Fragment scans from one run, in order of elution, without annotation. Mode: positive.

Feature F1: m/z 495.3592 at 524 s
107.0884   31 / 149.0652   33 / 193.1620   27 / 226.9617   42 / 477.3501   44 / 478.3590   28 / 492.3517   73 / 492.4269   37 / 492.4605   61 / 493.3600   328
493.4666   42 / 495.3598   999

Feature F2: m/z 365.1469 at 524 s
81.0703   65 / 95.0890   52 / 105.0338   30 / 105.0735   37 / 107.0889   36 / 119.0908   101 / 123.1194   33 / 133.1031   50 / 135.1225   31 / 145.1043   125
147.1204   78 / 157.1101   32 / 159.1213   123 / 173.1343   32 / 213.1714   40 / 243.1042   79 / 300.8960   31 / 346.2841   78 / 347.2898   34 / 363.3826   39
365.1466   999

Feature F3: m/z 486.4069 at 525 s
107.0890   26 / 119.0891   22 / 135.1208   35 / 147.1194   18 / 149.1378   27 / 151.1170   46 / 161.1361   24 / 165.1313   19 / 177.1306   17 / 195.1447   27
261.1529   30 / 303.2389   34 / 349.2766   21 / 433.3683   18 / 445.3222   18 / 458.4080   21 / 468.3985   87 / 469.3852   143 / 470.3773   79 / 483.3705   116
483.4297   18 / 484.3685   45 / 486.4082   999

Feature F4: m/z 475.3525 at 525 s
95.0880   31 / 109.1020   27 / 135.1219   45 / 147.1197   27 / 223.1379   165 / 251.0543   36 / 307.1147   50 / 321.2493   94 / 363.1862   27 / 427.3700   31
472.3209   27 / 472.3925   122 / 473.2615   28 / 473.3003   37 / 473.3404   184 / 473.3683   142 / 473.3968   178 / 475.3512   999

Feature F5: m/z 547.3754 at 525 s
199.1398   10 / 233.1213   21 / 235.1049   17 / 249.1523   24 / 319.1947   10 / 337.1173   18 / 349.2838   11 / 376.4073   14 / 486.4066   18 / 487.4122   13
530.4120   9 / 532.5219   18 / 544.4340   27 / 544.4924   17 / 545.3854   198 / 545.5051   13 / 547.3760   999

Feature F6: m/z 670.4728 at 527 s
117.0942   16 / 149.0639   8 / 175.1400   12 / 233.1813   6 / 325.2095   6 / 326.2100   6 / 331.2152   7 / 365.1468   7 / 371.2495   6 / 385.2484   5
387.2472   5 / 389.2592   10 / 401.2433   15 / 407.2134   15 / 425.3554   6 / 447.3102   13 / 505.3436   7 / 506.3435   6 / 563.3969   12 / 666.4511   7
667.4002   29 / 667.4730   62 / 667.5264   87 / 667.9660   9 / 668.4556   25 / 668.5333   36 / 668.9647   6 / 670.4749   999

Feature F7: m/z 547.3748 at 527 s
95.0913   11 / 135.0868   9 / 163.0778   12 / 199.1389   16 / 233.1216   16 / 235.1045   15 / 249.1506   15 / 313.2866   13 / 337.1220   20 / 349.2059   9
411.3674   12 / 449.2610   13 / 477.2630   18 / 486.4087   32 / 487.4113   15 / 503.3623   13 / 504.3721   12 / 532.5073   14 / 544.4332   33 / 544.5106   14
545.3849   182 / 547.3759   999

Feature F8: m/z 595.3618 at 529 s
109.1026   6 / 135.1231   6 / 147.1207   6 / 199.1364   8 / 261.1381   30 / 277.2169   6 / 279.2375   6 / 299.1724   9 / 319.2315   15 / 321.2498   7
361.1410   9 / 437.2290   9 / 443.3458   7 / 463.2028   15 / 465.2234   32 / 466.2209   8 / 481.2140   19 / 483.2271   15 / 493.2916   14 / 519.2693   10
521.2848   7 / 537.2794   62 / 538.2834   34 / 539.2981   140 / 540.3049   30 / 576.3953   6 / 576.5838   6 / 591.4046   16 / 591.9101   7 / 592.2990   8
592.4079   165 / 593.2534   11 / 593.3455   286 / 593.4210   115 / 593.5259   20 / 595.3607   999

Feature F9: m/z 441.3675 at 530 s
95.0879   20 / 107.0907   10 / 109.1043   18 / 154.1237   17 / 175.1557   13 / 383.3412   10 / 421.3600   10 / 423.3430   12 / 425.3553   28 / 438.3398   14
438.5121   10 / 439.2828   10 / 439.3659   43 / 439.5153   16 / 441.3673   999

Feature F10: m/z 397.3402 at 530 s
337.1165   33 / 397.3399   999

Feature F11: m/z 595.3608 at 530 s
93.0725   15 / 109.1043   20 / 151.1169   13 / 199.1415   14 / 221.1307   14 / 261.1391   110 / 299.1696   28 / 301.1840   15 / 316.2085   13 / 319.2373   29
391.2255   17 / 407.1428   14 / 463.2131   33 / 465.2235   26 / 481.2187   29 / 483.2391   14 / 491.2772   14 / 493.2920   23 / 519.2739   28 / 521.2909   20
537.1906   12 / 537.2827   150 / 538.2892   33 / 539.2960   120 / 540.2957   47 / 552.3870   14 / 591.4043   49 / 592.4111   353 / 593.1701   14 / 593.2720   28
593.3453   685 / 593.4185   233 / 593.5297   50 / 595.3629   999

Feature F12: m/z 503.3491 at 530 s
209.1248   20 / 223.1385   28 / 249.1164   37 / 459.3358   522 / 460.3398   316 / 461.3448   48 / 463.3320   79 / 464.3397   16 / 465.3534   19 / 500.4158   84
501.3652   78 / 503.3490   999

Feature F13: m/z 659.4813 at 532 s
117.0957   21 / 125.0987   23 / 157.0990   22 / 175.1357   21 / 213.1178   26 / 227.1384   38 / 251.1396   21 / 305.0986   20 / 305.1663   296 / 306.1745   18
313.2816   17 / 317.1795   24 / 331.2119   26 / 333.1730   39 / 339.2354   18 / 345.2146   22 / 359.2298   33 / 383.2165   22 / 389.2596   53 / 401.2288   18
447.3084   20 / 470.3692   23 / 505.3457   35 / 621.4671   19 / 639.4691   28 / 656.4744   136 / 656.9501   23 / 657.3306   25 / 657.5068   999

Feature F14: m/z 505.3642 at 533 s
223.1363   16 / 249.1157   17 / 251.1320   6 / 460.3360   10 / 461.3444   61 / 462.3472   16 / 463.3346   17 / 502.3722   9 / 502.4141   5 / 503.2415   7
503.3484   437 / 505.3641   999

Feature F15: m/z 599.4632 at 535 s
163.1166   41 / 167.1120   24 / 209.1222   24 / 227.1295   24 / 261.1391   152 / 299.1663   34 / 301.1859   55 / 303.2057   36 / 313.2832   53 / 314.2811   25
319.2309   28 / 321.2478   49 / 441.3329   34 / 443.3456   48 / 457.3205   22 / 540.3006   26 / 596.2980   33 / 596.3618   229 / 596.4550   111 / 597.3059   28
597.4490   597 / 597.9245   69 / 599.4651   999

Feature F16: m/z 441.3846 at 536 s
95.0882   31 / 107.0882   17 / 109.1042   28 / 121.1038   26 / 123.1201   29 / 133.1048   17 / 135.0843   28 / 135.1213   44 / 137.1366   24 / 147.1210   19
149.1004   44 / 149.1374   20 / 151.1161   11 / 159.1213   11 / 161.1371   14 / 163.1531   14 / 173.1358   11 / 175.1517   14 / 177.1701   38 / 189.1685   31
191.1843   21 / 205.1994   19 / 215.1835   16 / 217.1641   17 / 233.1958   35 / 235.1756   48 / 243.2211   14 / 269.2356   12 / 287.2449   102 / 288.2505   24
303.2398   14 / 423.3744   30 / 424.3786   11 / 438.3557   128 / 439.3592   49 / 441.3842   999

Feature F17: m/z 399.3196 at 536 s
81.0744   23 / 95.0861   54 / 135.1213   22 / 145.1080   24 / 159.1195   41 / 175.1168   28 / 213.1704   23 / 291.2738   82 / 383.3511   24 / 397.3085   25
397.3368   38 / 399.3191   999

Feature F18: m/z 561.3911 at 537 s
95.0875   12 / 233.1206   66 / 235.1358   18 / 249.1169   85 / 250.1224   14 / 251.1364   13 / 261.1503   29 / 277.1487   17 / 305.1438   65 / 307.1973   16
349.2831   38 / 350.2826   20 / 445.3002   12 / 515.3616   11 / 558.4009   28 / 559.3500   37 / 559.4098   186 / 559.4753   48 / 561.3917   999

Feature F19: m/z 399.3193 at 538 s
81.0728   47 / 95.0883   35 / 121.1075   22 / 133.1038   40 / 145.1052   25 / 147.1209   42 / 157.1075   38 / 159.1210   73 / 161.1405   29 / 175.1171   56
291.2758   168 / 365.3270   23 / 383.3433   89 / 397.3191   33 / 399.3191   999

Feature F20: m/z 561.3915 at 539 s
151.1162   9 / 179.1501   10 / 233.1213   29 / 235.1390   27 / 249.1165   44 / 250.1194   18 / 259.1393   25 / 277.1527   18 / 303.1664   24 / 305.1507   14
307.1994   21 / 335.2280   13 / 349.2820   45 / 350.2759   10 / 387.2577   16 / 423.3446   11 / 445.3067   15 / 493.3710   10 / 558.3984   23 / 558.4565   35
559.4116   177 / 559.4746   37 / 561.3915   999

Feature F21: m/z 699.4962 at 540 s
117.0954   10 / 133.0878   6 / 157.1090   7 / 175.1384   10 / 233.1786   7 / 311.3040   12 / 331.2223   7 / 349.1917   23 / 350.1980   8 / 387.2563   8
389.2599   11 / 399.2280   6 / 401.2388   50 / 402.2432   17 / 403.2538   9 / 447.3050   13 / 505.3439   9 / 563.3868   10 / 621.4337   6 / 637.3892   6
679.4783   5 / 679.6130   6 / 696.4787   26 / 696.6013   7 / 696.9743   14 / 697.3765   5 / 697.4847   74 / 697.5550   18 / 697.9840   17 / 699.4960   999

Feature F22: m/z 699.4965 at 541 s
99.0828   6 / 117.0934   11 / 157.1089   6 / 175.1401   8 / 186.1268   8 / 313.2049   7 / 331.2220   8 / 349.1932   19 / 389.2610   11 / 399.2236   6
401.2406   44 / 402.2504   10 / 403.2538   7 / 447.3019   14 / 505.3517   10 / 506.3495   5 / 563.3878   7 / 621.4296   10 / 637.3913   5 / 679.4789   9
696.4831   24 / 696.9720   8 / 697.3755   5 / 697.4828   40 / 697.9739   10 / 699.4963   999

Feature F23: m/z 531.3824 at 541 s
81.0729   16 / 123.0444   13 / 233.1228   18 / 249.1178   25 / 277.1480   20 / 329.2516   16 / 349.2811   29 / 369.2733   18 / 391.2556   14 / 473.3733   25
528.4081   207 / 529.2809   16 / 529.3217   17 / 529.4039   211 / 531.3812   999

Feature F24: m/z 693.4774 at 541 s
117.0943   23 / 125.0987   27 / 157.1062   18 / 175.1381   17 / 197.1581   16 / 209.0839   62 / 211.0998   40 / 227.1328   16 / 228.1421   15 / 313.2055   18
331.2180   20 / 357.2922   16 / 377.2428   13 / 389.2723   28 / 399.2252   14 / 401.2392   34 / 435.2066   26 / 435.2582   15 / 436.2101   15 / 437.2269   88
438.2330   29 / 447.3116   35 / 483.3828   29 / 505.3599   160 / 506.3694   61 / 507.3699   24 / 563.3951   23 / 621.4218   18 / 679.4771   20 / 689.4713   18
689.9791   43 / 690.4813   173 / 690.9672   16 / 691.0041   22 / 691.4640   432 / 693.4713   999

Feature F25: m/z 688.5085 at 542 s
115.0794   109 / 117.0929   258 / 209.0833   215 / 211.0992   143 / 227.1321   300 / 249.1175   96 / 255.1680   123 / 291.2237   91 / 331.2183   103 / 333.1731   117
387.2562   123 / 389.2574   341 / 390.2487   91 / 397.2320   106 / 415.2469   147 / 423.3721   204 / 433.2442   91 / 435.2216   162 / 437.2263   154 / 447.3038   250
449.3300   115 / 484.3826   91 / 504.3471   108 / 505.3526   470 / 533.3953   156 / 545.3774   129 / 563.3934   170 / 621.4344   117 / 679.4680   114 / 685.4911   999
685.5117   986 / 686.4716   757 / 686.5034   707 / 686.6056   135 / 686.9783   399 / 688.5114   724

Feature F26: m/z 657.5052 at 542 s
233.1202   15 / 261.1317   16 / 279.2396   14 / 305.1655   160 / 306.1694   14 / 311.2628   21 / 311.3047   25 / 317.1785   36 / 359.2247   26 / 653.9514   60
654.3995   22 / 654.4684   98 / 655.4542   293 / 655.9547   123 / 657.5084   999

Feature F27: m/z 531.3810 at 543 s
201.0925   14 / 233.1223   17 / 249.1168   20 / 251.1322   14 / 277.1495   30 / 347.1484   14 / 349.2844   17 / 463.3316   26 / 528.2828   13 / 528.3372   14
528.4079   156 / 529.3972   164 / 531.3815   999

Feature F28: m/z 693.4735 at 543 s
99.0852   18 / 117.0947   30 / 157.1118   14 / 165.1328   11 / 175.1377   16 / 186.1290   26 / 197.1612   12 / 211.1009   58 / 227.1358   22 / 267.1645   30
335.1903   15 / 357.2881   27 / 387.2389   11 / 389.2668   22 / 393.2094   15 / 399.2253   15 / 401.2417   39 / 435.2449   17 / 437.2309   68 / 438.2328   17
447.3065   36 / 483.3886   12 / 505.3612   151 / 506.3626   47 / 563.3909   13 / 621.4334   18 / 637.3857   12 / 678.5906   16 / 689.4757   24 / 689.5240   24
689.9709   22 / 690.4833   158 / 690.9930   17 / 691.3372   13 / 691.4945   321 / 693.4751   999

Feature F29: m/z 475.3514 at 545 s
219.1046   607 / 219.1916   317 / 220.1078   98 / 473.3394   294 / 475.3511   999

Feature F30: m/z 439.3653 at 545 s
95.0877   35 / 109.1042   15 / 121.1042   32 / 123.1206   14 / 133.1047   31 / 135.1205   28 / 137.1019   14 / 137.1351   35 / 149.1003   55 / 149.1377   29
161.1377   14 / 163.1144   24 / 173.1394   23 / 175.1162   19 / 175.1503   20 / 177.1344   15 / 191.1872   18 / 203.1860   13 / 205.1633   35 / 207.1812   21
215.1842   13 / 219.1469   15 / 227.1834   12 / 233.1606   37 / 233.1963   37 / 271.2181   18 / 283.2130   18 / 287.2458   67 / 288.2514   11 / 301.2241   49
421.3612   24 / 436.3942   15 / 437.2539   19 / 437.3532   49 / 437.4087   22 / 439.3673   999

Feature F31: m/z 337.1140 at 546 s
298.3174   36 / 335.1907   139 / 337.1138   999

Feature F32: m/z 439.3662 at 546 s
81.0739   15 / 107.0887   33 / 109.1019   23 / 111.0828   14 / 121.1042   52 / 123.1202   28 / 137.1353   35 / 147.1200   26 / 149.1004   54 / 149.1363   17
159.1195   28 / 161.1378   18 / 163.1166   18 / 173.1385   32 / 177.1320   38 / 187.1509   16 / 189.1696   26 / 203.1859   15 / 205.1665   17 / 207.1797   16
215.1839   15 / 219.1446   19 / 233.1616   43 / 233.1962   43 / 234.1630   15 / 261.2293   21 / 283.2153   18 / 287.2481   41 / 301.2210   48 / 421.3580   22
422.3612   16 / 436.4084   48 / 437.2469   18 / 437.3450   39 / 437.3996   28 / 439.3663   999

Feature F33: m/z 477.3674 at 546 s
137.1013   16 / 151.1231   24 / 193.0874   14 / 219.1059   189 / 219.1924   58 / 220.1055   21 / 220.1969   14 / 221.1192   24 / 435.3347   15 / 474.3459   20
475.3535   259 / 475.4228   23 / 477.3674   999

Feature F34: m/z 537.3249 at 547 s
114.0683   35 / 143.1117   55 / 279.1667   36 / 321.2489   31 / 349.2837   31 / 397.3007   36 / 519.4868   28 / 534.3959   208 / 534.4731   31 / 534.5167   28
535.3364   46 / 535.4107   397 / 537.3264   999

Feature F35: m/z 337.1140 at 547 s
335.1938   123 / 335.2315   90 / 337.1140   999

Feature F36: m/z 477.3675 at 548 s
219.1049   23 / 219.1928   53 / 221.1214   13 / 474.3358   14 / 474.3747   12 / 475.3534   110 / 477.3669   999

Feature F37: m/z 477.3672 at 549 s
219.1039   16 / 219.1909   49 / 307.1168   12 / 474.3390   18 / 474.3858   13 / 475.3556   87 / 475.4334   18 / 475.8312   13 / 477.3666   999

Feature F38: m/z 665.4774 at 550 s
90.9828   31 / 143.1084   45 / 211.0991   45 / 347.2281   35 / 355.2931   33 / 361.2047   48 / 365.1467   52 / 367.2326   33 / 407.2567   61 / 409.2315   113
477.3642   81 / 505.3676   49 / 599.4435   838 / 600.4496   275 / 601.4529   49 / 621.4242   118 / 622.4334   75 / 661.4767   32 / 661.5975   52 / 662.4087   100
662.4749   411 / 662.6028   849 / 662.9625   175 / 663.4797   999 / 663.5977   458 / 665.4764   994

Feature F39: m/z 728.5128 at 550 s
117.0935   8 / 157.1086   12 / 175.1378   10 / 186.1306   11 / 337.1156   11 / 365.1439   8 / 389.2597   10 / 401.2369   26 / 403.2567   8 / 414.3076   6
415.2862   6 / 427.2601   7 / 429.2894   9 / 447.2997   13 / 563.3844   9 / 599.4428   29 / 600.4445   7 / 601.4610   7 / 621.4335   8 / 661.4594   6
679.4747   6 / 724.4761   7 / 724.9838   89 / 725.5130   145 / 725.6956   6 / 725.7361   7 / 725.8510   102 / 725.9919   34 / 726.1880   90 / 726.2582   6
726.4288   20 / 726.5217   72 / 726.5728   33 / 726.8604   14 / 728.5168   999

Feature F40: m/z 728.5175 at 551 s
117.0938   17 / 157.1258   6 / 175.1377   10 / 186.1288   12 / 389.2599   12 / 401.2374   20 / 413.3062   6 / 447.3061   13 / 505.3482   12 / 506.3515   5
563.3950   6 / 599.4464   9 / 621.4339   9 / 622.4396   6 / 679.4766   8 / 724.4974   5 / 724.9853   47 / 725.4318   25 / 725.5095   84 / 725.8530   80
725.9904   17 / 726.1805   49 / 726.4484   10 / 726.5209   62 / 726.8544   16 / 728.5168   999

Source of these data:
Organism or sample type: Homo sapiens
MS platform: impact
Study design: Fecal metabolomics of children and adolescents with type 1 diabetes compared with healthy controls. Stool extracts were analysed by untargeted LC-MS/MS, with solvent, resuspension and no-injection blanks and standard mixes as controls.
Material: feces
Clinical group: type 1 diabetes
Extract: methanol-water (1:1)
Method: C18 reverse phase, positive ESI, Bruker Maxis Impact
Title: SEED Grants - - Fecal
